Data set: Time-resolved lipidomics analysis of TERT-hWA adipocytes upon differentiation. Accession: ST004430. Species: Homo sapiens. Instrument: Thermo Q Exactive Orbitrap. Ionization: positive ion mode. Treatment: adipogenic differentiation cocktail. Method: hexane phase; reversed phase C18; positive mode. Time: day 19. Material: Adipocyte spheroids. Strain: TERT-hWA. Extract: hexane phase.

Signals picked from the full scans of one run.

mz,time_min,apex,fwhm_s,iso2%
427.8470,16.92,6.3e4,745,-
335.1749,16.92,5.5e4,27,-
269.1748,16.92,5.4e4,121,-
385.2923,16.92,4.5e4,27,-
563.8223,16.92,4.5e4,45,-
751.6651,16.97,7.7e4,51,-
915.7428,16.97,6.6e4,11,-
583.3774,17.01,4.1e4,21,-
832.7413,17.06,1.0e5,13,-
393.2882,17.06,6.7e4,48,-
366.2642,17.06,5.0e4,88,-
804.7073,17.10,2.5e5,13,-
874.7867,17.10,2.2e5,13,-
863.6350,17.10,1.9e5,13,-
860.7711,17.10,1.5e5,11,-
918.8115,17.10,1.1e5,29,-
846.7562,17.10,8.8e4,11,-
861.6944,17.10,6.4e4,13,-
964.7860,17.10,4.6e4,40,-
871.6795,17.15,1.9e5,13,-
869.7945,17.15,8.1e4,24,-
719.8546,17.15,6.0e4,427,-
284.9935,17.15,5.6e4,169,-
400.2334,17.15,4.8e4,69,-
764.6193,17.19,7.0e4,21,-
352.2483,17.19,6.7e4,59,-
911.7078,17.19,6.2e4,13,-
615.4874,17.19,6.1e4,65,-
848.7697,17.24,1.5e5,32,-
834.7542,17.24,1.1e5,24,-
806.7223,17.24,8.5e4,48,-
808.7416,17.24,7.7e4,11,-
329.2300,17.24,5.7e4,48,-
762.8197,17.24,5.6e4,22,-
429.3193,17.24,5.2e4,24,-
300.2170,17.24,4.8e4,30,-
702.8641,17.28,1.9e5,511,-
822.7533,17.28,1.2e5,16,-
840.7079,17.32,2.9e5,19,-
845.6636,17.32,2.0e5,19,-
780.7064,17.32,7.0e4,19,-
1159.9100,17.32,6.9e4,24,-
422.2903,17.32,4.6e4,19,-
837.6390,17.37,2.5e5,35,23
462.1470,17.37,6.6e4,164,-
845.7432,17.37,6.2e4,11,-
499.9053,17.37,5.7e4,204,-
761.2201,17.37,5.0e4,27,-
701.2554,17.41,5.2e4,19,-
434.7808,17.41,4.4e4,16,-
880.7181,17.46,2.9e5,14,-
885.6695,17.46,1.9e5,11,-
495.8345,17.46,5.6e4,43,-
388.2546,17.46,5.4e4,231,-
733.5754,17.51,2.6e5,16,-
913.6696,17.51,1.7e5,13,-
573.8506,17.51,9.2e4,444,-
305.2526,17.51,7.0e4,231,-
338.2691,17.51,5.8e4,56,-
274.2013,17.51,4.5e4,38,-
995.3330,17.55,1.5e5,11,-
994.3314,17.55,1.4e5,11,-
548.8289,17.55,1.0e5,767,-
604.7908,17.55,5.0e4,40,-
825.6378,17.59,7.9e4,16,-
402.8248,17.59,6.8e4,239,-
809.6639,17.64,2.5e5,19,-
887.6525,17.64,1.7e5,16,-
448.3514,17.64,4.7e4,27,-
429.2616,17.64,4.7e4,27,-
606.7877,17.64,4.6e4,29,-
332.3314,17.64,4.4e4,24,-
299.1104,17.69,2.2e5,446,-
340.9294,17.69,7.3e4,341,-
349.0604,17.69,7.2e4,161,-
468.8156,17.69,7.1e4,234,-
399.2505,17.69,6.6e4,554,-
478.1788,17.69,5.1e4,78,-
311.1470,17.69,4.4e4,30,-
1156.3487,17.73,2.8e5,11,108
255.0589,17.73,2.5e5,164,-
284.9103,17.73,2.4e5,845,-
553.4601,17.73,2.1e5,46,-
478.8443,17.73,1.9e5,772,-
369.8880,17.73,1.2e5,713,-
799.6223,17.73,1.1e5,13,-
616.8164,17.73,8.7e4,743,-
256.8507,17.73,7.7e4,239,-
350.9874,17.73,7.6e4,231,-
441.7885,17.73,7.5e4,51,-
299.1469,17.73,6.7e4,244,-
269.1362,17.73,6.6e4,247,-
267.1578,17.73,6.2e4,433,-
470.8126,17.73,6.0e4,231,-
251.1634,17.73,5.8e4,46,-
429.3192,17.73,4.9e4,38,-
359.8592,17.73,4.7e4,38,-
356.3890,17.73,4.2e4,16,-
624.8481,17.77,2.6e5,686,-
410.8566,17.77,2.2e5,799,-
441.2981,17.77,2.1e5,166,-
342.8689,17.77,1.8e5,449,-
849.6889,17.77,1.5e5,27,-
480.8412,17.77,1.2e5,750,-
344.8660,17.77,1.1e5,810,-
558.8576,17.77,1.1e5,312,-
261.1101,17.77,8.6e4,511,-
469.3296,17.77,8.5e4,239,-
536.8033,17.77,6.5e4,40,-
335.1748,17.77,5.7e4,40,-
777.8132,17.77,5.7e4,16,-
394.3018,17.77,5.5e4,46,-
271.0331,17.77,5.5e4,24,-
337.2350,17.77,5.3e4,40,-
408.9172,17.77,5.3e4,40,-
571.4358,17.77,5.1e4,30,-
267.1206,17.77,5.0e4,29,-
332.8400,17.77,5.0e4,24,-
773.6064,17.82,1.2e5,13,-
425.2151,17.82,9.0e4,441,-
301.9005,17.82,7.9e4,616,-
311.2562,17.82,6.9e4,234,-
331.2231,17.82,5.9e4,489,-
391.1075,17.82,5.5e4,38,-
563.8223,17.82,4.8e4,19,-
265.1423,17.82,4.3e4,13,-
447.9045,17.86,1.9e5,513,-
505.8636,17.86,1.1e5,250,-
828.8104,17.86,9.6e4,594,-
271.1154,17.86,6.0e4,169,-
450.3582,17.86,5.8e4,150,-
538.8002,17.86,5.2e4,172,-
915.6844,17.91,1.6e5,19,-
422.3268,17.91,9.1e4,403,-
922.8417,17.91,7.6e4,22,-
672.7783,17.91,4.5e4,30,-
439.8722,17.91,4.3e4,16,-
546.8319,17.95,1.6e5,449,-
313.1620,17.95,5.9e4,382,-
927.7997,17.95,4.6e4,11,-
863.6547,18.00,1.9e5,46,-
939.7648,18.00,6.0e4,16,-
283.1903,18.00,5.7e4,65,-
514.8762,18.00,5.7e4,49,-
726.6598,18.04,1.7e5,16,-
906.8253,18.04,6.4e4,164,-
918.8129,18.04,6.3e4,30,-
260.1939,18.04,5.9e4,293,-
285.2426,18.04,5.2e4,19,-
332.9990,18.04,5.1e4,25,-
476.9047,18.04,4.7e4,38,-
866.7794,18.09,2.6e5,33,-
881.6342,18.09,2.6e5,14,-
934.8089,18.09,2.2e5,19,-
868.7926,18.09,2.0e5,19,-
830.7223,18.09,6.6e4,38,-
303.2895,18.09,5.7e4,27,-
304.2999,18.09,5.5e4,25,-
274.2013,18.09,5.3e4,19,-
959.6513,18.13,1.9e5,14,-
1027.6426,18.13,1.7e5,14,-
883.6433,18.13,1.1e5,22,-
493.4089,18.13,1.0e5,202,-
922.7678,18.13,1.0e5,11,-
750.5600,18.13,9.9e4,428,-
888.7635,18.13,8.4e4,22,-
859.7524,18.13,7.7e4,25,-
838.7470,18.13,6.2e4,16,-
283.2263,18.13,5.1e4,57,-
893.7983,18.18,2.6e5,19,-
920.8259,18.18,1.4e5,27,-
256.1756,18.18,8.6e4,357,-
411.1724,18.18,8.5e4,408,-
351.2433,18.18,8.4e4,54,-
261.1311,18.18,7.5e4,352,-
335.2212,18.18,7.4e4,406,-
271.2269,18.18,7.3e4,113,-
709.8256,18.18,7.1e4,503,-
270.9779,18.18,6.9e4,301,-
762.8208,18.18,5.9e4,60,-
263.0816,18.18,5.5e4,100,-
908.7896,18.22,2.5e5,19,-
797.7375,18.22,1.3e5,25,-
840.7615,18.22,8.5e4,11,-
862.7486,18.22,8.4e4,19,-
982.7253,18.22,8.3e4,11,-
271.1525,18.22,7.1e4,403,-
925.7803,18.22,5.0e4,16,-
855.6197,18.27,2.9e5,19,41
933.6360,18.27,2.6e5,19,-
1001.6255,18.27,2.3e5,16,-
775.6816,18.27,1.7e5,14,-
882.6411,18.27,1.6e5,25,-
931.7585,18.27,1.0e5,19,-
991.5973,18.27,1.0e5,14,-
838.8382,18.27,9.0e4,376,-
1188.9444,18.27,9.0e4,22,-
923.6084,18.27,8.8e4,14,-
856.7328,18.27,8.1e4,16,-
1137.6013,18.27,7.7e4,11,-
